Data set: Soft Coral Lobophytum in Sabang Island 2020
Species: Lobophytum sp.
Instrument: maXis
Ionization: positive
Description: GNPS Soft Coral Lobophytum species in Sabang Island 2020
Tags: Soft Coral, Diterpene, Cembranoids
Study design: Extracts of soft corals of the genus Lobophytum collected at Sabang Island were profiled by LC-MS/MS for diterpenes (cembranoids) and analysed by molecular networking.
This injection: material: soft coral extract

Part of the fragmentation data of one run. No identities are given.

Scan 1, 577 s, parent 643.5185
81.0363 (3)  95.0532 (5)  105.0389 (3)  119.0557 (4)  121.0727 (2)  126.0040 (3)  133.0733 (2)  147.0904 (3)  245.2111 (3)  256.2484 (4)  262.2378 (75)  263.2417 (19)  264.2488 (2)  280.2485 (28)  281.2516 (5)  334.2997 (5)  353.1957 (2)  500.4791 (99)  501.4827 (40)  502.4898 (6)  518.4894 (100)  519.4931 (36)  520.5009 (9)  625.5110 (4)  626.5083 (2)  640.4452 (6)  640.4939 (3)  641.4784 (6)

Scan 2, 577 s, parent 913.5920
311.2431 (1)  313.2562 (1)  333.2283 (1)  419.2465 (5)  420.2470 (1)  445.2845 (1)  517.2737 (20)  518.2799 (7)  519.2758 (1)  535.2915 (3)  550.4832 (1)  657.3416 (2)  658.3451 (1)  659.3578 (4)  660.3699 (2)  683.5261 (2)  684.5209 (4)  685.5280 (1)  747.5056 (2)  748.5083 (1)  751.5399 (1)  773.5184 (1)  909.5626 (1)  910.5468 (1)  910.6345 (1)  911.5444 (1)  911.6240 (1)  913.5900 (100)

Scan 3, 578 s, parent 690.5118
169.9711 (12)  197.0609 (4)  209.0571 (4)  226.9282 (4)  284.8047 (8)  285.1163 (5)  374.2926 (25)  438.2974 (41)  439.2943 (8)  449.2697 (5)  450.2592 (6)  451.2697 (4)  490.4657 (4)  591.4321 (6)  619.4372 (8)  625.4463 (4)  626.5121 (24)  627.5154 (22)  628.5169 (4)  629.4307 (4)  629.4817 (4)  630.5456 (5)  631.4665 (4)  657.5027 (4)  687.4793 (71)  688.4863 (36)  688.5554 (4)  690.5145 (100)

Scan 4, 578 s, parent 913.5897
104.0756 (2)  184.0516 (2)  259.1542 (3)  314.2682 (3)  419.2476 (14)  420.2535 (6)  445.2818 (2)  495.2946 (2)  517.2756 (62)  518.2823 (14)  519.2787 (4)  535.2970 (6)  625.4495 (2)  657.3506 (3)  658.3563 (2)  659.3617 (5)  660.3670 (2)  673.3190 (2)  683.5250 (7)  684.5276 (13)  685.5372 (5)  686.5433 (2)  747.5173 (3)  773.5146 (2)  909.5358 (3)  911.5516 (3)  911.6481 (3)  913.5927 (100)

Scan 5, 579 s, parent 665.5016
107.0527 (6)  129.9751 (26)  145.0736 (5)  147.9880 (80)  284.7979 (4)  300.2795 (5)  311.2833 (6)  352.3106 (33)  355.2132 (6)  381.2279 (5)  416.3115 (8)  495.2704 (5)  500.4747 (5)  518.4850 (5)  538.5209 (16)  539.5199 (14)  540.4718 (70)  541.4756 (24)  542.4769 (7)  558.4833 (97)  559.4923 (30)  597.4400 (7)  609.4613 (13)  622.0281 (11)  662.4590 (8)  663.4418 (6)  663.5070 (13)  665.4993 (100)

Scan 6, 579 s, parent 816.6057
86.0641 (5)  104.0752 (20)  105.0819 (4)  132.0755 (12)  178.0853 (3)  184.0512 (76)  185.0536 (5)  283.0047 (5)  313.2638 (3)  353.2120 (3)  365.1486 (3)  446.7198 (4)  469.2767 (2)  472.3568 (4)  514.3526 (2)  557.4802 (3)  632.5637 (3)  644.5466 (2)  749.5270 (3)  798.5957 (38)  799.6020 (25)  800.6110 (9)  813.5148 (6)  813.5735 (5)  813.6949 (3)  814.5001 (3)  814.5815 (14)  816.6035 (100)

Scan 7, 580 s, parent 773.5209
184.0508 (1)  223.0437 (3)  239.2220 (2)  284.9969 (1)  299.0485 (3)  313.2617 (1)  341.0063 (1)  353.1906 (1)  355.0592 (7)  356.0644 (1)  357.0566 (1)  359.0174 (3)  360.0161 (1)  371.0919 (2)  429.0795 (2)  445.1103 (1)  493.2722 (1)  497.3048 (15)  498.3100 (5)  517.2749 (5)  518.2778 (3)  518.4861 (1)  519.2728 (1)  521.3046 (1)  705.5040 (1)  770.5071 (1)  771.5682 (2)  773.5215 (100)

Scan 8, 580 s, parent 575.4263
80.9131 (1)  119.0572 (1)  123.0878 (1)  179.0832 (1)  187.1274 (1)  211.1213 (1)  237.1294 (2)  253.1214 (1)  284.2797 (1)  295.1753 (10)  296.1794 (1)  317.1979 (1)  321.1867 (1)  323.1898 (1)  325.2008 (1)  363.1627 (1)  533.3766 (1)  534.3836 (1)  572.0237 (1)  572.4388 (1)  573.4155 (4)  575.4265 (100)

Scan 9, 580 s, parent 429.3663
109.0727 (3)  135.0541 (4)  137.0702 (5)  149.0703 (11)  159.0940 (4)  163.0891 (19)  165.0678 (100)  166.0712 (10)  173.0753 (4)  173.1091 (4)  175.0893 (4)  177.0684 (19)  177.1044 (4)  179.0855 (3)  187.0905 (3)  189.1065 (6)  191.0849 (22)  205.1025 (16)  215.1242 (4)  219.1185 (9)  220.1239 (4)  233.1364 (3)  275.1902 (3)  303.2234 (4)  367.1767 (4)  427.2062 (3)  427.2984 (4)  429.3649 (14)

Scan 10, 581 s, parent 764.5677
135.0901 (5)  175.1224 (6)  184.0520 (11)  201.1370 (5)  209.1143 (5)  241.1802 (8)  259.1906 (9)  313.2607 (35)  333.2275 (10)  339.1818 (11)  353.1998 (30)  354.1956 (6)  359.2498 (10)  361.2277 (5)  392.2855 (8)  511.3170 (16)  512.3295 (6)  518.4934 (6)  595.4302 (7)  599.4625 (6)  627.4584 (13)  629.4376 (7)  697.4891 (7)  705.5234 (11)  706.5280 (6)  761.5262 (13)  762.5290 (7)  764.5637 (100)

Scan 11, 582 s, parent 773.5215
223.0467 (3)  225.0246 (1)  239.2213 (1)  281.0369 (2)  284.9961 (2)  297.0687 (1)  299.0498 (4)  300.0447 (1)  313.2662 (2)  314.2664 (1)  341.0097 (1)  355.0591 (8)  356.0589 (2)  359.0191 (3)  360.0166 (1)  371.0920 (3)  429.0816 (2)  430.0801 (1)  475.3235 (1)  497.3048 (20)  498.3089 (5)  499.3187 (1)  517.2743 (7)  518.2742 (2)  705.5076 (1)  713.5109 (1)  771.5129 (1)  773.5212 (100)

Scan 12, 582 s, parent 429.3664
81.0362 (4)  117.0412 (4)  135.0556 (4)  137.0695 (6)  137.1055 (4)  145.0734 (4)  149.0693 (8)  158.9425 (5)  159.0916 (5)  163.0879 (23)  165.0675 (100)  166.0717 (8)  167.0466 (4)  173.0758 (4)  175.0898 (9)  177.0693 (10)  179.0829 (4)  191.0850 (15)  201.1087 (4)  203.0870 (5)  205.1032 (16)  219.1170 (9)  233.1395 (5)  261.1682 (6)  367.1840 (4)  427.2129 (6)  427.2985 (8)  429.3650 (14)
